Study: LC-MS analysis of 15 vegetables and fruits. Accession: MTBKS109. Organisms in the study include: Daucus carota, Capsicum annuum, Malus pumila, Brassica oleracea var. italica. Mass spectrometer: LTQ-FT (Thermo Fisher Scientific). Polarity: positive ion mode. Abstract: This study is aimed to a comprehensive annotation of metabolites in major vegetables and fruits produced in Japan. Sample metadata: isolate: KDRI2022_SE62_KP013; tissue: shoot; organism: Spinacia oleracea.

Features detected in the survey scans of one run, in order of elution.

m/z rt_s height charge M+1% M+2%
482.324 4978 2.4e5 1 27 5
520.339 5027 9.5e6 1 29 5
1039.673 5027 1.5e6 1 56 19
973.626 5038 5.6e5 1 52 17
454.292 5046 6.4e6 1 24 4
907.578 5046 1.1e6 1 47 14
595.288 5077 6.4e5 1 29 6
522.283 5086 2.3e5 1 27 -
480.308 5096 6.8e5 1 27 5
480.308 5198 1.8e6 1 26 5
325.237 5253 8.6e5 1 21 3
496.340 5267 4.5e5 1 27 6
325.237 5319 5.4e5 1 21 3
496.339 5437 5.6e6 1 28 5
991.671 5441 1.3e6 1 54 18
1017.689 5470 1.9e5 1 53 18
522.355 5485 1.4e6 1 30 5
611.286 5495 3.2e5 1 39 8
609.271 5575 3.0e6 1 41 9
618.427 5649 2.7e5 1 41 9
522.355 5709 1.5e6 1 30 6
353.268 5709 7.3e5 1 24 3
647.543 5709 3.6e5 1 50 16
349.274 5719 2.0e5 1 28 -
489.043 5724 3.1e5 1 22 32
609.271 5734 3.8e5 1 42 10
353.268 5783 1.2e6 1 23 3
647.543 5783 8.9e5 1 48 13
261.221 5783 2.6e5 1 20 -
403.232 5864 5.0e5 1 22 3
329.159 5864 2.0e5 1 18 -
441.188 5869 2.0e5 1 22 8
409.274 5902 2.9e5 1 32 5
599.410 5957 2.8e5 - - -
615.405 5961 2.9e5 - - -
600.416 6011 2.8e5 - - -
610.185 6024 5.1e5 1 58 41
885.792 6028 1.0e6 1 69 -
666.604 6028 9.1e5 1 55 21
937.863 6028 7.7e5 1 78 41
